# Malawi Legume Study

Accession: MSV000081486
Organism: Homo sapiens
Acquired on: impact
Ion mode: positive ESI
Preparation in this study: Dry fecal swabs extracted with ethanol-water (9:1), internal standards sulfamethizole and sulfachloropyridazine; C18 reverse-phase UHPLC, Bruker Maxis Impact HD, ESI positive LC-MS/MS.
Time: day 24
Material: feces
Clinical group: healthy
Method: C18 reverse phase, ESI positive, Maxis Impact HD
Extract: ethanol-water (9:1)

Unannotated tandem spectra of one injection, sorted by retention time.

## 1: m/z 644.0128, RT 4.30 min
144.0807/11 | 151.0822/15 | 159.0235/10 | 168.1091/11 | 177.1133/12 | 200.0600/11 | 251.1614/9 | 263.1394/13 | 305.0836/9 | 335.2880/8 | 347.1779/9 | 395.2473/9 | 435.9972/9 | 459.2245/9 | 464.0795/10 | 498.5294/9 | 544.5425/10 | 604.0296/9 | 641.0721/11 | 641.2639/9 | 641.5250/10 | 644.0148/100

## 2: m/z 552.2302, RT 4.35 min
165.0804/5 | 201.1640/8 | 233.0889/5 | 251.0949/6 | 366.0839/5 | 377.2347/4 | 389.0955/5 | 395.2280/12 | 413.2368/31 | 414.2404/13 | 431.2455/18 | 432.2450/7 | 449.2523/5 | 493.1911/32 | 494.2023/9 | 511.2013/27 | 512.2018/7 | 529.2159/100 | 530.2200/28 | 531.2128/9 | 547.2343/7 | 549.3486/5

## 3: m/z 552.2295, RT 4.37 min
251.0954/3 | 395.2234/12 | 396.2254/5 | 413.2376/32 | 414.2341/10 | 429.1303/3 | 431.2434/10 | 432.2545/3 | 433.2624/3 | 493.1936/20 | 494.2026/4 | 511.2082/25 | 512.2056/9 | 513.2089/5 | 529.1257/3 | 529.2129/100 | 530.2198/21 | 531.2168/8 | 533.1971/6 | 542.1583/3 | 547.2228/4 | 552.2233/5

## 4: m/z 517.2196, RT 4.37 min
142.9387/100 | 163.1604/8 | 208.9551/6 | 209.0176/8 | 216.9231/6 | 229.1848/7 | 235.0702/6 | 265.1139/7 | 357.2880/6 | 365.9732/6 | 386.7484/7 | 403.8707/8 | 405.0492/6 | 417.2192/6 | 419.0769/6 | 419.2751/8 | 421.8286/6 | 432.9969/10 | 433.1236/8 | 474.0047/10 | 514.1853/6 | 515.3424/6

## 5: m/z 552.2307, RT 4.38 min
175.1503/3 | 201.1677/3 | 269.1055/3 | 272.9916/3 | 395.2252/8 | 396.2309/6 | 413.2364/29 | 414.2459/10 | 431.2472/14 | 432.2505/4 | 449.2608/5 | 493.1920/24 | 494.2001/5 | 495.1970/4 | 511.2043/17 | 512.2083/8 | 529.2141/100 | 530.2195/25 | 531.2126/12 | 547.2250/4 | 549.1888/2 | 552.2334/3

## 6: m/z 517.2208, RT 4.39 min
142.9394/100 | 160.9487/21 | 177.0165/7 | 190.1101/9 | 201.0319/6 | 225.1477/9 | 261.1443/7 | 312.1436/7 | 319.2184/7 | 329.1975/8 | 357.2820/6 | 365.0932/11 | 379.2445/7 | 391.1570/12 | 400.2977/6 | 423.7520/9 | 435.0196/9 | 444.1363/7 | 457.0501/7 | 469.2692/7 | 471.1353/6 | 517.2231/28

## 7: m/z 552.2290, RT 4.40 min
163.1505/2 | 349.1685/3 | 395.2227/12 | 396.2221/4 | 413.2370/30 | 414.2412/6 | 431.2466/16 | 432.2509/5 | 450.2543/3 | 493.1454/3 | 493.1924/15 | 494.1946/3 | 511.1505/3 | 511.2039/20 | 512.1683/2 | 512.2076/6 | 529.1270/3 | 529.2139/100 | 530.2172/26 | 531.2134/8 | 547.2242/3 | 552.2316/2

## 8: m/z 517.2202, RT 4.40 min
95.0863/3 | 142.9130/7 | 142.9384/100 | 144.9233/3 | 149.1330/6 | 160.9462/7 | 183.9642/4 | 190.1356/6 | 219.1061/4 | 317.0729/4 | 339.1246/3 | 351.0937/4 | 358.2634/4 | 369.1208/6 | 383.3332/3 | 413.2473/4 | 447.2861/4 | 471.7075/4 | 477.2098/5 | 480.2231/3 | 500.9950/3 | 517.2225/32

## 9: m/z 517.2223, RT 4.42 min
142.9386/100 | 144.9382/7 | 145.0444/5 | 150.0908/5 | 159.1163/7 | 161.1274/6 | 179.0250/5 | 196.1396/5 | 198.0981/4 | 202.0471/5 | 209.1247/6 | 278.1431/7 | 296.1710/5 | 311.2295/4 | 362.3311/7 | 432.6534/6 | 464.0498/4 | 475.2036/5 | 486.1559/6 | 486.6586/4 | 497.0297/9 | 517.2252/32

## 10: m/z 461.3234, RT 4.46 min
144.0965/2 | 152.9892/2 | 159.1136/2 | 166.0853/3 | 169.0414/3 | 213.1610/3 | 221.1403/2 | 222.1295/3 | 257.2072/2 | 259.9259/2 | 278.1198/4 | 296.8381/2 | 323.1679/3 | 337.2141/2 | 356.0746/3 | 368.3523/3 | 385.3181/3 | 388.3106/3 | 410.2801/3 | 412.7155/3 | 458.8200/11 | 461.3214/100

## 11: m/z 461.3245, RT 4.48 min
90.9979/7 | 141.0717/7 | 145.0967/6 | 165.0871/5 | 184.0705/5 | 222.1526/7 | 263.8967/6 | 265.1456/6 | 304.0818/7 | 321.1763/5 | 331.2161/6 | 350.9481/8 | 375.1448/6 | 377.2300/6 | 400.1770/6 | 409.2650/9 | 432.2101/6 | 441.8268/5 | 457.0379/6 | 458.3333/9 | 458.8315/6 | 461.3209/100

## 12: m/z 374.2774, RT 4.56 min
119.0855/3 | 145.1007/5 | 147.1172/3 | 157.1006/3 | 159.1169/7 | 171.1160/3 | 185.1332/3 | 199.1484/5 | 213.1643/7 | 227.1797/4 | 239.1804/9 | 245.1529/7 | 247.1681/3 | 254.2034/6 | 255.2094/3 | 273.1849/4 | 319.2414/3 | 337.2527/6 | 355.2638/100 | 356.2664/31 | 357.2687/4 | 374.2774/11

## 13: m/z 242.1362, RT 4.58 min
81.0689/8 | 97.1003/9 | 107.0848/10 | 111.1231/12 | 115.0436/12 | 169.0729/8 | 170.0775/9 | 174.0823/11 | 176.0823/13 | 178.0762/9 | 193.0498/10 | 196.0927/15 | 206.1175/17 | 215.1201/40 | 215.2563/12 | 218.0162/9 | 220.1235/11 | 221.0704/8 | 224.1231/29 | 225.0540/10 | 233.1253/14 | 242.1346/100

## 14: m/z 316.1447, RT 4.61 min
124.0755/13 | 149.0583/27 | 150.0633/6 | 162.0924/4 | 166.0828/7 | 173.0508/6 | 178.0553/6 | 180.1019/100 | 181.1070/21 | 196.0692/7 | 204.0328/4 | 210.0459/5 | 214.0753/7 | 222.0398/16 | 224.0580/6 | 240.0549/28 | 242.0736/12 | 258.0658/9 | 264.1693/7 | 303.1678/29 | 304.1758/10 | 316.1438/5

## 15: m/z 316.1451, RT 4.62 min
120.0820/5 | 121.0895/8 | 124.0735/6 | 138.0911/7 | 149.0580/8 | 170.0502/4 | 178.0528/5 | 180.1019/100 | 181.1024/9 | 196.0646/7 | 204.0316/5 | 214.0778/7 | 222.0438/18 | 223.0447/4 | 224.0489/4 | 240.0544/31 | 241.0583/6 | 242.0753/9 | 258.0638/16 | 276.0784/4 | 303.1709/33 | 304.1760/5

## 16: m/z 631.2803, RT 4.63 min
180.0995/15 | 222.0467/6 | 240.0550/13 | 254.0686/6 | 303.1716/9 | 318.7285/4 | 329.1168/7 | 341.1065/5 | 345.1433/6 | 347.1306/33 | 348.1308/4 | 359.1312/5 | 365.1404/42 | 366.1417/4 | 377.1411/8 | 382.1228/6 | 401.1337/5 | 506.1883/8 | 508.2113/14 | 524.2121/4 | 548.2225/4 | 631.2828/100

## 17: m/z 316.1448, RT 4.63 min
124.0742/11 | 138.0900/8 | 149.0587/25 | 162.0918/10 | 178.0520/4 | 180.1025/100 | 181.1013/11 | 184.0276/4 | 188.0049/5 | 196.0661/12 | 204.0389/11 | 214.0756/6 | 216.0577/4 | 222.0486/16 | 224.0648/6 | 228.9339/4 | 240.0556/39 | 242.0749/7 | 247.0927/5 | 258.0638/10 | 303.1686/24 | 304.1721/6

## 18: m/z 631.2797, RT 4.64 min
86.0969/7 | 214.1693/8 | 222.0425/17 | 224.0575/7 | 254.0689/15 | 303.1738/16 | 329.1140/17 | 345.1358/10 | 347.1255/66 | 359.1274/8 | 365.1382/53 | 366.1375/9 | 377.1370/17 | 400.1315/9 | 401.1414/20 | 402.1403/8 | 452.1779/11 | 506.2013/16 | 508.2097/23 | 509.2186/7 | 525.2075/15 | 631.2786/100

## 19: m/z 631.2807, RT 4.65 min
170.9967/4 | 180.1041/10 | 232.9753/6 | 236.0603/6 | 303.1726/8 | 321.4005/4 | 345.1457/9 | 347.1320/21 | 348.1289/5 | 359.1312/7 | 365.1383/24 | 381.1901/4 | 399.3658/4 | 400.1397/6 | 452.1871/6 | 462.2036/5 | 469.0858/4 | 506.1898/8 | 508.2101/10 | 509.1791/6 | 553.2881/5 | 631.2792/100

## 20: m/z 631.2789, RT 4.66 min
180.1033/10 | 204.0330/4 | 218.0488/4 | 240.0545/7 | 258.0713/7 | 303.1693/6 | 304.1758/4 | 329.1146/5 | 347.1314/30 | 348.1328/7 | 359.1360/4 | 365.1385/28 | 366.1431/12 | 377.1348/5 | 399.1208/5 | 401.1424/5 | 452.1909/4 | 506.1863/6 | 507.2011/4 | 508.2159/11 | 571.2397/4 | 631.2790/100

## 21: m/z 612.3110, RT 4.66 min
146.0611/5 | 180.1031/29 | 188.0702/5 | 190.0807/6 | 202.0843/70 | 240.0586/4 | 303.1695/35 | 304.1729/9 | 313.1524/100 | 314.1564/8 | 325.1521/36 | 326.1497/4 | 343.1675/5 | 347.1302/11 | 359.1261/5 | 365.1416/13 | 366.1411/5 | 367.1681/8 | 413.2363/7 | 490.2365/13 | 511.2033/4 | 593.3309/6

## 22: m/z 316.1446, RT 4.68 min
120.0811/4 | 121.0861/4 | 124.0755/9 | 138.0915/6 | 149.0594/10 | 160.0452/3 | 162.0959/2 | 166.0857/4 | 178.0589/3 | 180.1024/100 | 181.1037/9 | 182.1069/2 | 196.0648/6 | 204.0354/4 | 214.0766/8 | 222.0446/10 | 240.0552/18 | 254.0686/3 | 258.0664/9 | 303.1698/55 | 304.1704/6 | 316.1460/7

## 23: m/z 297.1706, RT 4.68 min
110.0587/8 | 124.0743/13 | 125.0845/30 | 126.0906/61 | 131.0737/41 | 132.0802/8 | 134.0974/6 | 136.0765/8 | 138.0918/6 | 154.0761/58 | 163.0859/10 | 164.0717/19 | 166.0866/100 | 167.0894/7 | 172.0864/7 | 179.0929/11 | 180.1023/70 | 211.1232/7 | 235.1304/45 | 271.1444/13 | 285.1585/6 | 291.1699/7

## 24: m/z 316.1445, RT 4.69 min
120.0817/3 | 121.0892/3 | 124.0753/15 | 134.0952/3 | 138.0916/3 | 149.0576/5 | 166.0866/6 | 178.0540/3 | 180.1018/100 | 181.1056/10 | 182.0511/3 | 196.0667/3 | 204.0343/6 | 222.0428/10 | 224.0609/4 | 240.0543/23 | 242.0715/4 | 258.0631/16 | 303.1323/3 | 303.1722/41 | 304.1741/9 | 316.1439/18

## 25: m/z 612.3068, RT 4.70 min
146.0579/5 | 180.1021/30 | 181.1071/4 | 188.0674/5 | 190.0846/4 | 202.0843/49 | 203.0879/5 | 281.1616/7 | 303.1714/31 | 313.1531/100 | 314.1571/10 | 325.1527/42 | 326.1548/5 | 343.1671/5 | 347.1309/7 | 365.1401/8 | 367.1590/4 | 468.2533/4 | 490.2303/8 | 508.2086/3 | 593.3380/4 | 594.3345/5

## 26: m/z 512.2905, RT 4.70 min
124.0746/4 | 180.1026/55 | 181.1059/11 | 222.0420/5 | 240.0562/13 | 258.0621/11 | 259.1766/8 | 303.1726/20 | 316.0809/4 | 316.1453/100 | 317.1464/6 | 318.1620/4 | 319.1601/5 | 325.1544/8 | 325.6514/6 | 347.1263/20 | 348.1279/5 | 365.1397/24 | 366.1414/6 | 431.2476/6 | 467.2679/10 | 495.2255/6

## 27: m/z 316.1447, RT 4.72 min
120.0814/9 | 124.0758/20 | 138.0918/6 | 149.0574/31 | 150.0618/7 | 166.0868/8 | 178.0586/4 | 180.1023/100 | 181.1096/9 | 196.0680/14 | 197.1494/5 | 206.0257/4 | 222.0414/16 | 230.1914/6 | 237.8690/4 | 240.0565/27 | 258.0656/14 | 281.2477/8 | 303.0728/4 | 303.1693/26 | 304.1774/12 | 316.1476/20

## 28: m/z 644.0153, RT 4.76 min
104.0471/9 | 124.0785/15 | 173.1334/7 | 180.1057/10 | 225.0765/9 | 287.0660/10 | 306.1176/7 | 318.1113/7 | 319.1351/10 | 403.0982/9 | 478.3482/8 | 521.2653/7 | 522.1810/7 | 525.0535/9 | 542.0060/9 | 573.2625/8 | 588.7137/8 | 626.2445/8 | 636.6488/8 | 640.9639/8 | 641.0053/12 | 644.0106/100

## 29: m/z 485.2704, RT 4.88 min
109.1045/9 | 153.0740/7 | 162.1138/100 | 166.0892/9 | 169.1001/7 | 172.0043/7 | 180.9279/7 | 186.0255/9 | 219.1785/7 | 232.1062/9 | 293.0014/8 | 301.1645/12 | 331.2243/8 | 338.1617/7 | 342.1762/10 | 375.1188/12 | 411.1751/7 | 427.2010/9 | 443.1077/7 | 451.9888/12 | 454.2333/7 | 464.2986/8

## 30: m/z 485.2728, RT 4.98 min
86.0978/6 | 123.0186/7 | 151.1475/6 | 162.1112/100 | 171.1195/6 | 232.0742/8 | 234.1427/8 | 253.0322/7 | 270.9751/6 | 274.1844/6 | 290.1312/8 | 325.8931/6 | 341.2760/7 | 350.8672/6 | 380.3410/8 | 392.3109/7 | 400.9930/9 | 415.7194/8 | 426.1917/16 | 447.1642/6 | 450.0744/8 | 485.2705/26

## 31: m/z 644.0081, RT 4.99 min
117.9973/8 | 173.1333/11 | 179.1027/7 | 248.0668/7 | 285.2490/9 | 287.2095/7 | 312.0819/8 | 330.1299/7 | 348.0049/8 | 423.9811/8 | 435.9711/10 | 455.1682/8 | 458.9865/8 | 460.5015/8 | 566.4438/7 | 580.2672/9 | 583.0601/9 | 602.0328/9 | 628.8242/9 | 631.2870/7 | 642.0350/8 | 644.0098/100

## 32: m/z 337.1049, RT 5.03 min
86.0976/6 | 117.9967/5 | 124.0720/10 | 180.1003/13 | 198.0765/4 | 217.0255/4 | 222.0547/4 | 222.9460/4 | 224.0588/4 | 235.0513/4 | 242.8555/5 | 247.1948/5 | 260.0738/4 | 282.1600/4 | 295.2320/4 | 302.1059/5 | 308.0877/5 | 311.1351/4 | 312.2284/6 | 313.2079/8 | 329.1174/6 | 337.1055/100

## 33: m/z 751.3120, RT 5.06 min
145.0503/7 | 177.0087/8 | 225.1033/6 | 228.1830/9 | 273.8925/6 | 302.1683/8 | 315.0575/9 | 364.1947/7 | 436.1972/7 | 437.1933/100 | 438.2000/32 | 450.4829/7 | 464.0874/7 | 472.1118/7 | 490.1153/7 | 514.5931/8 | 620.8479/9 | 622.0405/9 | 646.1829/9 | 659.7869/10 | 671.6267/8 | 712.0024/7

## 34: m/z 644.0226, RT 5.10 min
197.0177/8 | 205.0401/8 | 244.9300/9 | 317.1865/8 | 323.1498/9 | 327.0791/10 | 329.1670/9 | 345.0800/8 | 346.0264/13 | 427.4995/9 | 431.1351/10 | 454.0847/16 | 518.9999/8 | 520.2413/8 | 599.2868/8 | 599.9721/8 | 622.0285/9 | 641.0085/8 | 641.3883/22 | 641.4218/18 | 642.4127/17 | 644.0133/100

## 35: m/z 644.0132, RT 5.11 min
147.1147/10 | 227.1217/9 | 247.0848/10 | 284.8439/9 | 310.9925/10 | 338.9992/10 | 363.0566/10 | 421.0600/10 | 454.0865/25 | 481.3716/11 | 506.1962/9 | 556.4915/11 | 577.3214/11 | 578.5016/10 | 588.3419/9 | 604.0394/9 | 614.4235/15 | 641.0104/12 | 641.3749/16 | 641.4143/11 | 642.4008/22 | 644.0115/100

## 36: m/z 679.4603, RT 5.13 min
158.9936/7 | 201.1630/9 | 206.0201/8 | 299.1457/8 | 335.0139/9 | 338.0683/8 | 345.1110/7 | 382.2358/7 | 406.8318/8 | 427.1971/7 | 445.2282/8 | 470.2924/9 | 507.7183/8 | 520.2437/8 | 535.7507/7 | 570.6746/7 | 587.0038/7 | 602.9905/8 | 638.9476/8 | 654.2783/9 | 661.4344/8 | 679.4518/100

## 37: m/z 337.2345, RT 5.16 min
84.9617/30 | 86.0970/31 | 146.0948/27 | 149.9423/29 | 180.0981/54 | 202.9780/30 | 217.0775/25 | 224.1154/29 | 244.9763/24 | 249.1808/24 | 274.0167/30 | 279.1980/35 | 280.9316/33 | 286.0194/42 | 289.0756/23 | 295.0294/42 | 318.1445/25 | 325.9627/39 | 332.2128/24 | 335.2179/47 | 335.3134/34 | 337.2362/100

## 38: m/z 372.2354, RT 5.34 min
85.0284/17 | 145.9963/10 | 161.1355/10 | 183.1170/9 | 247.9271/10 | 252.1664/10 | 264.2558/21 | 268.2581/17 | 275.9590/11 | 283.2770/9 | 292.1046/9 | 298.7402/10 | 310.1759/12 | 331.9512/18 | 348.0093/12 | 348.9996/20 | 354.3303/9 | 356.2186/17 | 360.0116/15 | 361.7198/9 | 370.2985/17 | 372.2409/100

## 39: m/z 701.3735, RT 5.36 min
103.1256/6 | 184.0720/17 | 208.9633/6 | 247.0375/6 | 247.2072/5 | 292.3555/6 | 294.9552/7 | 335.1718/6 | 387.1327/5 | 462.3761/7 | 532.4919/6 | 534.6157/6 | 539.3205/18 | 585.9861/7 | 606.9636/7 | 612.5370/6 | 644.0090/32 | 644.9865/8 | 655.1063/5 | 656.3026/5 | 667.0435/6 | 701.3770/100

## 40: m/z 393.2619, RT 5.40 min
85.0296/100 | 93.0506/44 | 105.0683/59 | 118.9263/36 | 133.0717/89 | 159.1176/38 | 200.9261/59 | 227.9212/45 | 265.9442/44 | 266.0122/49 | 269.1096/44 | 298.0106/42 | 304.1888/44 | 308.0027/52 | 330.0503/52 | 333.2022/83 | 334.2080/65 | 336.1543/44 | 344.2366/44 | 355.9667/44 | 374.0760/45 | 391.2003/45

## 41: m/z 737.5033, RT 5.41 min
117.9820/4 | 179.0186/4 | 184.0726/10 | 214.8781/3 | 227.0061/4 | 283.2881/4 | 316.3157/3 | 323.1681/3 | 339.7597/3 | 373.1142/5 | 417.8262/3 | 430.1359/4 | 481.9301/3 | 582.9498/3 | 592.2137/3 | 623.0239/3 | 648.5097/4 | 679.5590/3 | 691.0018/3 | 700.5233/4 | 734.5771/3 | 737.4984/100

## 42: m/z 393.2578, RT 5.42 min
81.0683/14 | 85.0282/100 | 95.0819/14 | 98.9810/17 | 119.0940/22 | 139.0407/17 | 140.0696/14 | 141.0676/13 | 145.0957/14 | 183.0074/16 | 227.1792/20 | 243.0516/16 | 249.1863/15 | 261.9123/13 | 270.1448/14 | 323.1874/17 | 331.1620/16 | 339.0057/13 | 348.4166/18 | 348.9875/16 | 369.0322/18 | 370.1743/17

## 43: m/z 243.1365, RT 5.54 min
111.0060/4 | 112.0512/6 | 122.1041/9 | 183.0945/6 | 200.0431/6 | 204.9974/6 | 209.1946/5 | 219.1155/6 | 220.9008/4 | 222.0040/5 | 243.1387/100

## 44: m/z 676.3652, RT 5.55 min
122.0623/28 | 159.9344/11 | 182.0796/9 | 230.1022/14 | 248.1126/42 | 313.2746/84 | 314.2738/20 | 323.2614/9 | 369.1454/9 | 398.2209/10 | 454.6725/9 | 532.3015/26 | 602.0195/11 | 618.6478/10 | 622.3397/11 | 640.3395/20 | 641.3621/13 | 658.3580/38 | 659.0655/10 | 659.3644/18 | 660.3607/14 | 676.3645/100

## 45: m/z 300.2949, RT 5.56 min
79.0544/5 | 81.0728/4 | 95.0849/6 | 107.0818/3 | 211.2050/3 | 252.2715/6 | 264.2659/9 | 266.2749/2 | 282.2795/100 | 283.2825/22 | 284.2891/6 | 290.1527/3

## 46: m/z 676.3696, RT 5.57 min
127.0471/10 | 248.1152/45 | 258.0643/9 | 277.0896/12 | 277.1380/12 | 294.0693/20 | 313.2708/24 | 314.2637/12 | 460.0875/11 | 513.3642/9 | 516.3082/11 | 532.3068/38 | 533.3094/24 | 534.3095/9 | 544.0496/11 | 556.3792/9 | 633.7702/9 | 640.3415/19 | 641.3444/11 | 658.3550/39 | 659.3594/23 | 676.3691/100

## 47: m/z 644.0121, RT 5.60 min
136.9227/24 | 166.8825/10 | 172.9561/12 | 191.1783/10 | 207.0048/16 | 213.9730/21 | 317.0593/12 | 452.0883/10 | 481.3303/10 | 498.7867/9 | 501.3371/10 | 539.2664/20 | 557.2821/26 | 558.2892/11 | 561.3271/10 | 580.3019/13 | 598.3072/24 | 599.3082/16 | 616.3002/12 | 616.3389/18 | 641.0178/11 | 644.0120/100

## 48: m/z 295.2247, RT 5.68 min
85.1011/3 | 95.0835/3 | 97.0974/12 | 108.0514/4 | 120.0928/5 | 132.9696/3 | 153.1236/4 | 172.9388/3 | 185.1493/4 | 197.1078/4 | 219.2123/6 | 237.0088/4 | 237.1759/4 | 237.2239/5 | 242.0677/3 | 250.9399/4 | 255.2340/11 | 277.2105/3 | 282.1665/3 | 285.7630/3 | 289.0942/3 | 295.2243/100

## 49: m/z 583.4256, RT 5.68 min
140.0707/12 | 142.9402/9 | 151.0344/12 | 158.9218/10 | 161.0750/8 | 193.0444/9 | 263.7473/11 | 274.0711/9 | 311.1852/53 | 312.1905/22 | 313.2714/13 | 317.7118/10 | 329.1965/89 | 347.2117/83 | 348.2146/14 | 349.2097/9 | 368.1574/8 | 445.3161/8 | 515.0698/14 | 540.3854/9 | 580.8109/11 | 583.4219/100

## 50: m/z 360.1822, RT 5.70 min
83.0827/2 | 131.0023/3 | 149.0039/3 | 149.1301/2 | 155.0261/3 | 156.0369/12 | 182.0376/2 | 189.0335/2 | 195.0182/3 | 219.0149/4 | 237.0662/6 | 277.1369/3 | 279.0496/3 | 279.1541/4 | 295.9203/3 | 311.0661/5 | 321.0381/2 | 339.2225/6 | 351.1830/3 | 358.2897/4 | 358.3402/3 | 360.1809/100

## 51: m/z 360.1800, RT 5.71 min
85.0278/6 | 122.0251/8 | 125.9750/7 | 141.0338/8 | 149.0123/8 | 156.0349/14 | 177.0084/8 | 183.0405/6 | 200.0466/7 | 210.9681/6 | 225.0614/7 | 229.0840/6 | 232.9282/7 | 245.9567/6 | 257.1366/7 | 277.1037/7 | 293.0788/7 | 297.0548/7 | 331.1923/6 | 335.0568/7 | 338.9051/10 | 360.1846/100

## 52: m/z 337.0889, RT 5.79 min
83.0846/43 | 111.1136/65 | 133.0625/86 | 149.0991/57 | 160.9379/65 | 171.0006/43 | 188.9182/53 | 199.9475/47 | 218.0608/43 | 229.0973/47 | 247.2388/45 | 289.1501/49 | 304.1713/53 | 317.1877/82 | 318.2763/47 | 324.1383/67 | 326.7220/47 | 331.0170/73 | 331.2379/100 | 331.9386/53 | 333.1849/43 | 335.0072/61

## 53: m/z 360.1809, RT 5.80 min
85.0150/5 | 95.0844/4 | 127.0395/4 | 131.0014/4 | 149.0129/6 | 156.0387/4 | 158.9942/5 | 167.0233/6 | 189.0071/4 | 205.7822/5 | 228.0606/3 | 237.0376/3 | 237.0687/5 | 266.2612/4 | 279.1516/9 | 293.0574/5 | 299.6722/5 | 311.0494/4 | 311.0802/4 | 339.2164/7 | 340.2951/6 | 360.1816/100

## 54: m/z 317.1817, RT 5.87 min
85.0287/11 | 130.9815/5 | 145.0329/5 | 147.0273/5 | 148.0437/5 | 149.0591/19 | 153.0081/5 | 156.0368/6 | 184.0490/100 | 185.0515/10 | 185.0758/6 | 203.0314/7 | 203.1019/6 | 250.9409/5 | 252.9737/6 | 271.1563/6 | 274.1372/5 | 280.1385/8 | 298.3078/7 | 306.1243/5 | 308.9172/6 | 315.2489/5

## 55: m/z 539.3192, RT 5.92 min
159.0647/6 | 162.1137/6 | 173.0731/6 | 183.9375/7 | 184.0684/8 | 232.0424/7 | 242.2830/9 | 244.9103/5 | 275.1354/6 | 347.9193/6 | 371.2935/6 | 379.2188/6 | 379.2969/5 | 393.2356/5 | 433.2642/5 | 436.2036/5 | 436.2626/10 | 449.1957/19 | 479.1072/6 | 501.8308/6 | 537.3624/7 | 539.3223/100

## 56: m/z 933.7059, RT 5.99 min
243.0928/6 | 261.1013/11 | 319.1989/6 | 337.2045/38 | 338.2124/6 | 343.2196/4 | 355.2151/83 | 356.2181/16 | 357.2177/3 | 373.2337/6 | 631.4178/2 | 635.4574/100 | 636.3957/3 | 636.4591/41 | 637.4579/17 | 639.4526/3

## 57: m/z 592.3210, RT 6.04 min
122.9876/2 | 180.1032/42 | 181.1067/5 | 241.1305/2 | 242.1426/3 | 259.1415/2 | 273.1600/5 | 291.1751/3 | 299.1393/9 | 300.1430/2 | 301.0988/3 | 301.1571/100 | 302.1605/15 | 303.1679/32 | 304.1743/5 | 343.1674/11 | 344.1636/3 | 466.1564/2 | 466.2333/13 | 467.2390/4 | 518.7852/2 | 592.3128/7

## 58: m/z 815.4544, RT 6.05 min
90.9996/4 | 109.1020/4 | 184.0735/8 | 185.0436/11 | 186.0421/5 | 463.3156/4 | 518.2493/6 | 558.7005/3 | 579.2424/6 | 615.3557/3 | 653.3921/10 | 654.4122/9 | 655.4243/4 | 663.3496/3 | 695.4247/4 | 753.4499/11 | 754.4784/5 | 755.4582/4 | 801.8059/3 | 807.5545/4 | 813.3746/4 | 815.4500/100

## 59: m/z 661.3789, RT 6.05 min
134.0383/6 | 143.0310/7 | 173.0204/6 | 220.8926/7 | 229.1518/14 | 236.1355/7 | 261.0629/6 | 273.1610/6 | 296.7571/8 | 309.1330/9 | 367.1526/7 | 385.0719/6 | 437.2079/8 | 447.3190/7 | 482.1945/7 | 501.2749/15 | 524.5044/10 | 525.1274/7 | 566.2162/7 | 620.1404/8 | 645.5009/6 | 661.3730/100

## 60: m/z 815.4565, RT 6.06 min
137.1655/3 | 184.0746/6 | 185.0413/10 | 203.0596/2 | 227.1867/2 | 305.9694/3 | 337.1610/3 | 507.8956/3 | 552.5320/3 | 591.4089/3 | 595.2124/3 | 632.8618/3 | 646.1276/2 | 653.4011/15 | 654.3917/6 | 704.0564/3 | 730.3429/2 | 753.4589/6 | 754.4638/3 | 792.1439/2 | 812.5315/2 | 815.4592/100

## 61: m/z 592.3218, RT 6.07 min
180.1022/28 | 181.1042/4 | 240.1356/3 | 273.1594/6 | 299.1438/8 | 301.1557/100 | 302.1587/18 | 303.1697/22 | 304.1734/7 | 343.1681/13 | 466.2345/12 | 467.2367/3 | 487.8987/2

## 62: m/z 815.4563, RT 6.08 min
162.9979/8 | 178.0874/7 | 184.0755/47 | 185.0425/25 | 185.0755/12 | 216.0294/8 | 332.9862/8 | 359.1310/8 | 361.0406/7 | 377.0779/7 | 443.5088/7 | 522.2220/7 | 552.5350/21 | 602.9329/7 | 627.3240/7 | 653.4015/39 | 732.9232/7 | 753.4495/16 | 799.4109/9 | 812.6521/7 | 813.5840/9 | 815.4633/100

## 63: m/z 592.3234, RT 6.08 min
180.1024/28 | 181.1058/3 | 271.1157/2 | 273.1609/9 | 274.1616/3 | 299.1370/3 | 300.1396/3 | 301.1551/100 | 302.1601/23 | 303.1708/33 | 304.1766/6 | 334.1877/2 | 343.1708/8 | 466.2384/13 | 467.2362/4 | 592.3234/8
